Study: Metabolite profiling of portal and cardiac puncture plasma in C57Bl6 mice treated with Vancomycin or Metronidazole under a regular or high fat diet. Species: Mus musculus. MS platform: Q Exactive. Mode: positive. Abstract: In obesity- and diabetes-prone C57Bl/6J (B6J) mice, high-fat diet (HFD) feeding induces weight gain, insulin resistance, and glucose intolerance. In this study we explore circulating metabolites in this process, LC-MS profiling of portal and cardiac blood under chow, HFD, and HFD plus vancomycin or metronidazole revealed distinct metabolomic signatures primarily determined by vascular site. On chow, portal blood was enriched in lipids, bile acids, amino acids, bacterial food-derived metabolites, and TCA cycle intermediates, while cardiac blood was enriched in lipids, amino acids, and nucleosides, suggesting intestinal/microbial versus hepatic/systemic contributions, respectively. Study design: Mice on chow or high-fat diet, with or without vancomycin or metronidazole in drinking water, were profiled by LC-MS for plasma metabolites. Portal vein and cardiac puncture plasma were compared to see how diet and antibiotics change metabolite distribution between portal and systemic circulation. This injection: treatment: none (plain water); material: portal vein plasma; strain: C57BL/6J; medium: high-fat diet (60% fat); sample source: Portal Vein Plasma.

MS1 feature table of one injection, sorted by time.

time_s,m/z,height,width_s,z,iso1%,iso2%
865,125.986,6.8e5,58,-,-,-
865,167.012,6.9e5,7,-,-,-
865,171.148,5.3e5,2,-,-,-
868,100.075,1.8e5,13,-,-,-
869,79.021,2.2e6,5,-,-,-
869,171.148,5.1e5,9,-,-,-
870,167.012,6.7e5,17,-,-,-
874,79.021,2.0e6,4,-,-,-
876,171.148,4.6e5,3,-,-,-
881,79.021,1.9e6,2,-,-,-
881,100.075,1.7e5,3,-,-,-
882,171.148,5.0e5,5,-,-,-
882,132.101,1.7e5,46,-,-,-
884,143.153,3.1e5,3,-,-,-
884,167.012,6.6e5,1,-,-,-
885,79.021,2.0e6,1,-,-,-
885,135.101,2.3e5,5,-,-,-
887,143.153,2.9e5,1,-,-,-
887,79.021,2.2e6,6,-,-,-
887,102.127,9.4e5,33,-,-,-
887,167.012,6.9e5,4,-,-,-
887,196.153,2.3e5,388,-,-,-
891,214.077,1.5e5,79,-,-,-
892,171.148,4.9e5,6,-,-,-
892,259.146,2.2e5,269,-,-,-
894,100.075,1.8e5,36,-,-,-
895,79.021,2.0e6,4,-,-,-
896,79.021,1.8e6,2,-,-,-
898,171.148,4.9e5,4,-,-,-
898,143.153,3.4e5,12,-,-,-
899,182.984,1.4e6,213,-,-,-
899,167.012,7.1e5,11,-,-,-
904,171.148,5.0e5,7,-,-,-
912,171.148,5.0e5,7,-,-,-
912,206.151,6.1e5,13,1,5,-
913,79.021,2.0e6,11,-,-,-
914,167.012,6.8e5,7,-,-,-
915,171.148,4.8e5,2,-,-,-
918,171.148,4.9e5,13,-,-,-
919,132.101,1.7e5,40,1,8,-
920,125.985,6.9e5,26,-,-,-
920,102.127,9.2e5,12,-,-,-
920,167.012,7.0e5,6,-,-,-
925,167.012,6.8e5,10,-,-,-
925,135.101,2.2e5,3,-,-,-
927,79.021,1.6e6,1,-,-,-
929,135.101,2.3e5,11,-,-,-
931,100.075,1.9e5,28,-,-,-
931,102.127,9.0e5,12,-,-,-
937,79.021,1.7e6,1,-,-,-
938,125.986,6.6e5,4,-,-,-
939,102.127,8.8e5,23,-,-,-
939,171.148,4.8e5,11,-,-,-
940,167.012,6.6e5,12,-,-,-
942,79.021,1.7e6,3,-,-,-
942,171.148,4.7e5,2,-,-,-
943,171.148,4.7e5,9,-,-,-
945,143.153,3.2e5,33,-,-,-
952,171.148,4.9e5,2,-,-,-
954,135.101,2.4e5,19,-,-,-
955,143.153,3.2e5,11,-,-,-
956,167.012,6.6e5,15,-,-,-
956,125.986,6.6e5,6,-,-,-
960,143.153,3.2e5,2,-,-,-
